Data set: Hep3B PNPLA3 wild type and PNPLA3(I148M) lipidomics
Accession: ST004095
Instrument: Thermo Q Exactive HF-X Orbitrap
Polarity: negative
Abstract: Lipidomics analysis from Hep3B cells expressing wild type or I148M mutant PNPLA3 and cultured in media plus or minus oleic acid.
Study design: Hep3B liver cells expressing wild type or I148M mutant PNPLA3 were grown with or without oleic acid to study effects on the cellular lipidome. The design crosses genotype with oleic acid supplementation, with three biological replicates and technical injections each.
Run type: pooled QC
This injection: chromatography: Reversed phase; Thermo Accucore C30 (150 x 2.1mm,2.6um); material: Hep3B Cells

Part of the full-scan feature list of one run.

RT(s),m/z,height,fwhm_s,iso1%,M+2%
44,210.8835,5.9e4,32,-,-
44,212.8813,4.0e4,35,-,-
48,222.9778,2.6e5,7,-,-
48,221.9815,6.9e4,7,-,-
50,217.8651,2.8e5,3,-,-
52,384.9351,3.1e5,6,9,-
52,302.1007,2.7e5,7,10,-
52,306.9188,2.1e5,4,-,-
52,238.9313,2.0e5,4,-,-
52,452.9224,1.8e5,9,-,-
52,242.0795,1.5e5,7,-,-
52,369.0436,1.3e5,6,19,-
52,214.0480,1.3e5,7,-,-
52,202.9283,1.2e5,5,-,-
52,374.9062,1.2e5,5,-,-
52,312.0949,9.6e4,11,-,-
52,294.9530,9.5e4,7,-,-
52,267.0734,9.0e4,10,-,-
52,231.9916,8.4e4,6,-,-
52,578.8686,7.8e4,10,-,-
52,442.8934,7.7e4,7,-,-
52,217.9760,7.3e4,5,-,-
52,510.8808,7.2e4,8,-,-
52,240.9283,7.0e4,6,-,-
52,308.9158,6.7e4,6,-,-
52,264.9342,6.5e4,4,-,-
52,332.9215,5.2e4,4,-,-
52,243.0617,5.1e4,10,-,-
52,376.9031,4.3e4,6,-,-
53,226.9655,1.8e5,8,15,14
53,520.9097,1.1e5,8,-,-
53,588.8973,8.7e4,8,-,-
53,298.9427,8.2e4,5,-,-
53,225.0165,7.2e4,9,-,-
53,310.9308,7.2e4,12,-,-
53,656.8850,5.3e4,7,-,-
53,724.8722,4.4e4,6,-,-
53,362.9407,4.3e4,8,-,-
53,646.8560,4.3e4,9,-,-
53,249.0223,3.9e4,9,-,-
54,248.9019,1.1e5,10,-,-
54,222.8777,7.7e4,12,-,-
54,289.1081,6.8e4,11,-,-
54,220.8769,5.3e4,12,-,-
54,216.8791,5.1e4,8,-,-
54,395.1497,5.0e4,8,-,-
55,259.0974,1.8e5,8,16,-
55,365.1392,9.4e4,8,25,-
56,251.0957,2.4e5,6,11,-
56,242.9431,1.9e5,13,-,-
56,238.0717,1.0e5,6,-,-
56,457.1658,8.6e4,6,26,-
56,209.0850,7.0e4,7,-,-
56,218.1029,5.7e4,8,-,-
56,219.8781,5.5e4,12,-,-
56,413.3017,4.3e4,5,-,-
57,351.1236,2.5e5,6,22,-
57,333.1129,1.7e5,11,23,-
57,335.1287,1.7e5,7,23,-
57,228.1600,1.6e5,8,11,-
57,341.0978,8.7e4,7,-,-
57,543.0726,8.2e4,7,31,-
57,441.1711,7.8e4,8,44,-
57,211.0758,7.6e4,7,-,-
57,293.0042,7.3e4,7,-,-
57,239.0923,6.8e4,6,-,-
57,471.1813,5.1e4,7,-,-
57,322.1656,4.2e4,7,-,-
58,271.0611,3.2e5,7,15,-
58,623.2436,3.0e5,8,47,11
58,729.2860,1.3e5,8,53,-
58,257.0817,9.4e4,7,-,-
58,439.1555,9.0e4,8,25,-
58,227.0920,8.4e4,8,-,-
58,835.3273,7.3e4,7,75,-
58,257.1392,7.0e4,8,-,-
58,267.1237,6.2e4,6,-,-
58,310.1636,5.8e4,6,-,-
58,922.4802,5.5e4,10,75,-
58,325.1657,5.2e4,9,-,-
58,255.1235,5.0e4,7,-,-
58,643.0955,4.6e4,9,-,-
58,305.0817,4.3e4,6,-,-
58,215.0920,3.9e4,6,-,-
58,304.1093,3.9e4,8,-,-
59,525.1527,2.1e5,10,39,-
59,211.0971,1.3e5,8,17,-
59,229.0865,9.8e4,9,16,-
59,631.1948,9.4e4,12,29,-
59,435.1724,8.6e4,6,29,-
59,252.1365,6.2e4,7,-,-
59,441.3330,5.6e4,7,-,-
59,215.1284,5.6e4,9,-,-
59,269.1393,5.1e4,9,-,-
59,334.1447,4.3e4,9,-,-
60,419.1109,3.1e5,9,29,-
60,206.1544,2.2e5,7,16,-
60,318.1345,6.8e4,6,-,-
60,285.0767,3.0e5,8,19,-
60,227.1284,9.5e4,10,-,-
60,473.1816,5.4e4,7,-,-
60,329.2330,5.4e4,10,-,-
60,221.0815,5.2e4,9,-,-
60,679.1349,4.7e4,14,-,-
61,295.1548,1.5e5,8,-,-
61,297.1704,1.1e5,8,-,-
61,399.0694,4.1e4,7,-,-
61,471.3437,4.1e4,9,-,-
61,323.1498,3.9e4,13,-,-
62,491.1919,8.3e4,11,27,-
62,469.3645,5.6e4,13,28,-
62,229.1441,5.0e4,15,-,-
62,256.0694,4.5e4,8,-,-
63,505.0485,7.6e4,7,21,-
63,213.0552,5.7e4,13,-,-
64,359.1323,1.7e5,11,17,-
64,253.1443,1.4e5,8,17,-
64,241.1441,7.2e4,10,-,-
64,429.0503,5.5e4,6,-,-
64,281.1756,4.3e4,10,-,-
65,433.1400,3.3e5,7,26,7
65,255.0660,2.4e5,8,-,-
65,223.1335,5.8e4,12,-,-
65,224.8030,5.6e4,12,-,-
65,376.0674,5.4e4,44,-,-
65,214.4363,5.0e4,11,-,-
65,325.1038,3.9e4,10,-,-
66,209.1541,1.2e5,9,12,-
66,258.0769,6.4e4,8,-,-
67,423.1634,1.9e5,9,24,-
67,210.8835,1.7e5,12,-,-
67,401.1788,5.4e4,7,-,-
67,211.1335,4.3e4,10,-,-
68,236.1050,1.8e5,9,13,-
68,212.8812,1.3e5,11,-,-
68,271.0158,1.1e5,16,-,-
68,232.9862,8.5e4,13,-,-
68,307.1548,7.0e4,11,-,-
68,243.1598,6.9e4,7,-,-
68,207.1384,5.3e4,9,-,-
68,327.0872,5.0e4,8,-,-
68,579.0667,4.1e4,10,-,-
69,221.1542,1.2e5,9,21,-
70,407.1683,1.4e5,7,21,-
70,239.0669,7.2e4,7,-,-
71,236.1414,2.8e5,7,14,-
71,220.1464,5.4e4,10,-,-
71,269.0818,5.2e4,7,-,-
71,499.1715,4.3e4,9,-,-
71,235.1700,4.0e4,10,-,-
72,356.0751,1.1e5,8,21,-
72,387.1561,9.5e4,7,-,-
73,210.0766,4.3e4,8,-,-
74,387.2863,1.8e5,9,22,-
74,291.1601,4.2e4,12,-,-
75,241.1442,4.7e4,8,-,-
76,308.0749,1.6e5,8,16,-
79,267.1435,7.3e4,5,-,-
79,313.1643,6.0e4,10,21,-
79,208.0973,5.7e4,8,-,-
80,293.1394,1.0e5,10,17,-
81,433.1402,2.4e5,5,27,-
81,353.2002,2.4e5,8,17,8
81,295.1297,1.0e5,13,15,-
83,388.1553,1.5e5,11,-,-
84,397.2262,1.2e5,9,19,-
84,280.1553,6.8e4,10,-,-
85,441.2524,5.7e4,7,-,-
86,502.1484,7.8e4,12,-,-
87,389.1588,4.7e4,13,-,-
90,315.2537,5.8e4,16,-,-
91,233.1543,1.3e5,9,15,-
92,586.3150,4.6e4,7,31,-
93,498.2624,8.5e4,7,25,-
94,312.1719,2.1e5,10,-,-
94,313.1644,5.6e4,9,21,-
94,619.2888,4.8e4,5,43,-
94,481.2572,4.0e4,9,37,-
97,415.3174,5.7e4,10,17,-
97,221.1543,5.6e4,9,17,-
97,481.3645,4.9e4,7,41,-
98,421.2261,3.9e4,6,-,-
99,249.1493,2.4e5,12,17,-
99,346.1446,4.4e4,11,24,-
102,397.2262,1.9e5,7,19,-
104,433.1805,5.3e4,14,35,-
105,512.2990,2.3e5,9,24,5
105,441.2524,9.5e4,7,27,-
106,391.2852,1.2e5,13,26,-
106,424.2468,6.6e4,6,23,-
106,557.2883,4.0e4,7,28,-
107,485.2786,6.0e4,6,28,-
107,612.3304,5.6e4,12,40,-
109,524.2779,2.7e5,7,30,5
111,250.1445,2.8e5,10,15,-
112,588.3304,1.3e5,11,38,-
113,450.2623,1.6e5,8,21,-
113,478.2936,4.8e4,9,34,-
115,564.3303,8.1e4,19,31,-
116,552.2731,8.3e4,7,26,-
